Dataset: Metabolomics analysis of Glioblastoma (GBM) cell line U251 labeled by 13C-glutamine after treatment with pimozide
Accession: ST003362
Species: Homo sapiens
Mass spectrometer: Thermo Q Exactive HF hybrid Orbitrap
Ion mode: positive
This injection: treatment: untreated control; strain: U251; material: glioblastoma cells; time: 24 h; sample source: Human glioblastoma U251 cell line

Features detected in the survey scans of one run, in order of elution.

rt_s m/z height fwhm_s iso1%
1209 261.242 1.7e5 3 9
1215 322.237 1.6e5 2 16
1217 286.273 8.9e5 3 19
1217 74.096 4.1e5 90 -
1217 294.938 2.4e5 79 -
1218 205.086 8.6e5 2 14
1222 235.169 2.4e5 2 15
1226 252.232 1.5e5 3 17
1227 270.241 2.8e5 3 19
1227 351.213 3.2e5 2 19
1227 350.289 2.5e5 2 26
1228 355.245 2.5e5 2 20
1228 312.362 2.3e5 15 -
1228 242.284 2.2e5 21 -
1228 346.257 1.7e5 2 -
1228 329.231 1.5e5 2 17
1228 311.219 2.4e5 2 18
1232 369.124 4.9e5 3 24
1232 386.151 2.5e5 3 21
1234 297.241 1.6e5 10 20
1234 283.224 1.6e5 4 17
1235 322.294 1.9e5 4 23
1236 113.096 1.9e5 2 -
1238 328.263 9.1e5 2 24
1238 283.263 2.3e5 5 16
1238 305.245 1.5e5 5 19
1238 228.232 7.8e5 4 16
1238 370.294 7.0e5 3 16
1238 331.224 1.6e5 3 23
1238 375.250 1.6e5 3 23
1238 414.321 1.9e5 3 24
1241 524.371 2.5e5 6 -
1241 425.214 2.7e5 2 22
1252 74.060 2.0e5 21 -
1255 628.192 2.2e5 7 62
1257 251.046 8.6e5 2 -
1257 363.171 3.5e5 2 -
1258 385.153 1.6e5 3 29
1259 463.130 4.5e5 2 42
1259 480.156 4.4e5 2 40
1259 485.112 3.0e5 2 43
1259 445.119 1.5e5 2 39
1260 311.255 2.1e5 9 -
1260 306.299 1.5e5 10 23
1262 319.283 1.2e6 2 -
1262 292.284 8.2e5 2 19
1262 275.257 8.1e5 2 18
1262 424.362 3.0e5 2 29
1262 363.309 1.6e5 3 -
1262 380.336 1.1e6 3 21
1262 341.265 5.5e5 2 20
1262 320.287 2.3e5 2 -
1265 242.247 4.7e5 4 -
1269 654.330 2.4e5 2 37
1271 350.325 3.5e5 7 22
1271 333.299 2.7e5 6 22
1271 311.294 2.4e5 5 -
1278 311.255 4.7e5 8 19
1278 306.299 2.4e5 8 20
1278 107.070 1.5e5 6 -
1279 289.273 3.7e5 7 18
1280 419.315 1.7e5 41 27
1288 391.283 5.1e5 8 27
1289 413.265 2.7e5 5 27
1289 420.332 3.5e5 3 25
1292 388.253 4.0e5 139 18
1292 74.060 2.4e5 37 -
1292 88.112 2.2e5 24 5
1292 344.227 3.6e5 147 -
1294 763.600 8.1e5 5 48
1294 409.270 2.7e5 7 -
1294 416.373 1.8e5 9 33
1294 259.190 1.6e5 5 10
1294 95.517 1.8e5 7 -
1296 270.278 4.1e5 3 18
1298 432.279 2.9e5 156 21
1298 300.201 2.5e5 164 -
1302 371.100 1.8e5 3 35
1302 554.174 7.5e5 3 54
1303 550.629 2.3e5 78 -
1303 476.306 2.1e5 148 -
1303 537.535 2.1e5 27 41
1304 74.060 2.0e5 7 -
1305 408.307 1.5e5 3 23
1305 226.180 2.9e5 4 14
1305 461.329 2.5e5 6 25
1305 228.195 1.8e5 4 15
1305 483.311 1.4e5 6 -
1313 244.190 1.7e5 3 15
1313 228.195 2.8e5 3 14
1313 226.180 2.2e5 3 14
1317 284.294 2.0e5 4 -
1317 332.295 1.7e5 3 -
1318 345.151 1.8e5 21 -
1320 364.341 1.5e5 3 23
1320 536.165 1.9e5 17 50
1320 329.156 1.7e5 26 -
1323 384.346 2.1e5 6 28
1323 406.328 1.8e5 6 24
1326 338.341 2.7e5 4 26
1326 610.181 2.0e5 20 -
1327 162.907 1.1e6 1 -
1327 104.107 8.4e5 1 -
1327 230.938 8.1e5 1 -
1327 243.941 7.1e5 1 -
1327 88.112 4.9e5 1 -
1327 326.876 3.8e5 0 -
1327 286.907 2.7e5 1 -
1327 192.138 2.1e5 1 -
1327 97.076 1.8e5 1 -
1327 152.107 1.8e5 1 -
1327 142.122 1.5e5 1 -
1327 208.133 1.5e5 1 -
1327 123.080 1.2e6 1 -
1327 308.954 1.1e6 1 -
1327 138.091 1.1e6 1 -
1327 284.910 9.8e5 1 -
1327 202.180 9.4e5 1 -
1327 261.130 9.2e5 1 -
1327 265.111 8.5e5 1 -
1327 249.915 7.5e5 1 -
1327 113.071 7.5e5 1 -
1327 154.122 7.3e5 1 -
1327 317.901 5.8e5 1 -
1327 277.909 5.6e5 1 -
1327 512.915 5.5e5 1 -
1327 120.102 5.3e5 1 -
1327 147.053 5.0e5 1 -
1327 566.887 4.8e5 1 -
1327 110.096 4.8e5 1 -
1327 139.050 4.6e5 1 -
1327 121.039 4.6e5 1 -
1327 123.091 4.5e5 1 -
1327 60.081 4.4e5 1 -
1327 252.876 4.4e5 1 -
1327 331.917 4.1e5 1 -
1327 138.127 3.9e5 1 -
1327 174.148 3.8e5 1 -
1327 320.864 3.8e5 1 -
1327 187.144 3.8e5 1 -
1327 305.156 3.7e5 1 -
1327 131.961 3.7e5 1 -
1327 242.925 3.5e5 1 -
1327 145.979 3.4e5 1 -
1327 83.060 3.4e5 2 -
1327 165.113 3.3e5 1 -
1327 132.102 3.2e5 1 -
1327 87.055 3.1e5 1 -
1327 86.096 3.0e5 1 -
1327 88.075 3.0e5 1 -
1327 250.093 2.8e5 1 -
1327 291.925 2.6e5 1 -
1327 113.107 2.5e5 1 -
1327 432.839 2.3e5 1 -
1327 349.182 2.3e5 1 -
1327 128.107 2.2e5 1 -
1327 170.117 2.2e5 1 -
1327 184.169 2.1e5 1 -
1327 133.960 2.1e5 1 -
1327 127.123 2.1e5 1 -
1327 94.065 2.0e5 1 -
1327 147.977 1.5e5 1 -
1327 213.146 1.0e6 1 -
1327 374.881 1.0e6 1 -
1327 456.884 9.0e5 1 -
1327 334.926 8.5e5 1 -
1327 222.112 8.3e5 1 11
1327 100.112 7.0e5 1 -
1327 442.869 6.1e5 1 -
1327 510.856 4.5e5 1 -
1327 132.077 4.0e5 1 -
1327 296.865 4.0e5 1 -
1327 470.900 3.9e5 1 -
1327 310.881 3.8e5 1 -
1327 376.877 3.6e5 1 -
1327 88.050 3.6e5 1 -
1327 298.861 3.1e5 1 -
1327 364.852 2.1e5 1 -
1327 308.889 8.8e5 1 -
1327 268.933 7.6e5 1 -
1327 225.962 7.3e5 1 -
1327 240.902 6.5e5 1 -
1327 211.946 6.3e5 1 -
1327 89.107 6.3e5 1 -
1327 72.081 6.0e5 1 -
1327 402.912 5.5e5 1 -
1327 146.165 3.7e5 1 -
1327 280.954 3.3e5 1 -
1327 354.931 3.0e5 2 -
1327 256.175 2.5e5 1 -
1327 441.296 2.3e5 3 -
1327 209.013 1.2e6 1 -
1327 143.981 1.1e6 1 -
1327 174.956 1.1e6 3 -
1327 142.991 1.0e6 1 -
1327 125.972 8.7e5 1 -
1327 183.993 6.4e5 1 -
1327 400.852 6.0e5 1 -
1327 387.907 5.6e5 1 -
1327 373.891 5.6e5 1 -
1327 360.946 5.5e5 1 -
1327 92.037 5.2e5 3 -
1327 375.887 4.5e5 1 -
1327 402.848 4.4e5 1 -
1327 414.868 4.3e5 1 -
1327 82.537 4.2e5 1 -
1327 125.986 4.1e5 2 -
1327 239.149 3.8e5 3 -
1327 364.891 3.7e5 1 -
1327 416.864 3.6e5 1 -
1327 346.880 3.3e5 0 -
1327 350.875 3.1e5 1 -
1327 332.865 3.0e5 1 -
1327 131.533 2.9e5 1 -
1327 386.837 2.7e5 1 -
1327 213.942 2.6e5 1 -
1327 348.876 2.5e5 1 -
1327 169.984 2.4e5 1 -
1327 181.014 2.4e5 1 -
1327 178.949 2.2e5 3 -
1327 226.012 2.0e5 2 -
1327 113.518 1.7e5 1 -
1327 97.009 1.1e6 1 -
1327 140.961 1.1e6 1 -
1327 84.081 1.1e6 3 -
1327 145.954 1.1e6 1 -
1327 101.012 1.1e6 1 -
1327 112.519 1.1e6 1 -
1327 91.504 1.0e6 1 -
1327 305.904 1.0e6 1 -
1327 121.023 9.2e5 1 -
1327 109.019 9.1e5 1 -
1327 323.914 9.0e5 1 -
1327 307.900 8.9e5 1 -
1327 346.931 8.3e5 1 -
1327 112.967 8.1e5 1 -
1327 119.957 8.0e5 1 -
1327 188.978 8.0e5 1 -
1327 319.920 7.9e5 1 -
1327 114.956 7.8e5 1 -
1327 140.975 7.3e5 1 -
1327 348.926 6.4e5 1 -
1327 309.898 6.3e5 1 -
1327 89.002 6.0e5 1 -
1327 102.508 6.0e5 1 -
1327 332.915 5.7e5 1 -
1327 133.930 5.6e5 3 -
1327 291.889 5.3e5 1 -
1327 124.964 5.3e5 1 -
1327 111.519 4.9e5 1 -
1327 185.997 4.6e5 1 -
1327 337.930 4.5e5 1 -
1327 114.016 4.5e5 1 -
1327 106.520 4.4e5 1 -
1327 293.884 4.4e5 1 -
1327 311.895 4.3e5 1 -
1327 79.997 4.0e5 1 -
1327 110.016 3.7e5 1 -
1327 120.965 3.6e5 1 -
1327 179.978 3.4e5 1 -
1327 79.018 3.2e5 1 -
1327 72.383 3.0e5 1 -
1327 69.994 3.0e5 1 -
1327 350.922 2.9e5 0 -
1327 88.023 2.8e5 1 -
1327 153.993 2.7e5 1 -
1327 327.907 2.5e5 1 -
1327 86.505 2.4e5 1 -
1327 126.960 2.3e5 1 -
1327 120.527 2.3e5 1 -
1327 115.525 2.3e5 1 -
1327 98.515 1.9e5 1 -
1328 133.974 1.1e6 1 -
1328 126.967 9.6e5 1 -
1328 325.911 6.4e5 1 -
1328 98.007 4.9e5 1 -
1328 97.953 4.8e5 1 -
1328 163.965 4.4e5 1 -
1328 182.961 4.4e5 2 -
1328 200.973 4.2e5 6 24
1328 334.910 3.5e5 1 -
1328 128.963 3.4e5 1 -
1328 117.523 3.0e5 1 -
1328 102.954 2.8e5 1 -
1328 190.978 2.6e5 1 -
1328 118.960 1.8e5 1 -
1328 232.728 1.8e5 1 -
1328 154.977 1.1e6 2 -
1328 181.988 8.8e5 2 -
1328 196.004 6.0e5 2 -
1328 175.001 1.8e5 1 -
1328 175.119 1.7e5 1 -
1328 154.967 4.8e5 5 -
1328 127.967 2.6e5 1 -
1328 315.928 2.2e5 1 -
1328 160.971 2.1e5 1 -
1328 317.921 1.6e5 1 -
1328 61.028 1.0e6 7 -
1328 172.018 2.7e5 6 -
1328 146.019 2.5e5 2 -
1328 96.972 1.8e5 2 -
1328 303.904 1.6e5 2 -
1328 178.991 1.5e5 0 -
1328 89.071 2.1e5 2 -
1328 89.507 1.6e5 1 -
1329 176.953 6.1e5 3 -
1329 195.993 5.8e5 5 -
1329 154.990 4.8e5 2 -
1329 168.982 1.6e5 16 -
1329 163.990 1.5e5 3 -
1329 348.069 1.9e5 13 -
1329 126.972 1.7e5 14 -
1329 164.029 1.5e5 4 -
1330 84.081 6.6e5 3 8
1332 172.956 4.9e5 7 -
1333 131.930 3.1e5 6 -
1348 103.955 4.0e5 43 -
1348 105.954 1.8e5 37 -
1348 121.966 3.0e5 46 -
1348 123.964 1.5e5 38 -
1350 74.060 5.5e5 34 -
1352 146.980 1.2e6 43 -
1352 154.990 4.8e5 6 -
1352 138.995 4.1e5 2 -
1354 74.096 2.8e5 46 -
1355 99.014 2.7e5 33 -
1355 232.998 1.4e5 47 -
1355 132.958 3.9e5 38 3
1355 191.971 3.5e5 46 -
1358 89.507 1.7e5 23 -
1360 172.977 8.0e5 57 -
1361 153.979 7.0e5 53 -
1361 318.906 1.8e5 38 -
1361 111.968 1.8e5 54 -
1361 111.984 2.8e5 45 -
1361 97.514 2.8e5 39 -
1361 332.922 2.0e5 34 -
1361 128.951 1.6e5 32 -
1362 114.947 1.7e5 46 -
1363 301.904 2.7e5 34 -
1363 139.963 2.5e5 53 -
1363 287.888 2.3e5 39 -
1363 173.961 1.7e5 44 -
1363 110.020 1.1e6 26 -
1363 195.005 3.6e5 47 -
1363 171.989 2.6e5 58 -
1363 180.989 2.4e5 53 -
1364 158.961 1.7e5 59 -
1364 97.969 7.4e5 54 -
1365 190.987 1.8e5 50 -
1365 174.988 2.0e5 56 -
1366 305.899 1.6e5 42 -
1373 131.974 3.3e5 59 -
1373 72.937 2.0e5 50 -
1374 87.004 1.9e5 16 -
1393 61.028 4.4e5 22 -
1394 69.045 3.4e5 25 -
1401 69.045 3.7e5 6 -
1402 74.096 2.5e5 4 -
1403 74.096 2.5e5 2 -
1406 61.028 4.7e5 9 -
1409 74.096 2.7e5 7 -
1412 74.096 2.5e5 1 -
1414 74.096 2.7e5 16 -
1419 84.081 2.5e5 8 -
1427 84.081 2.6e5 8 -
1450 74.096 2.8e5 25 -
1451 84.081 2.8e5 5 7
1456 84.081 2.6e5 7 -
1459 84.081 2.3e5 2 -
1462 84.081 2.8e5 3 -
1471 84.081 2.5e5 9 -
1473 84.081 2.8e5 6 -
1487 84.081 2.8e5 22 -
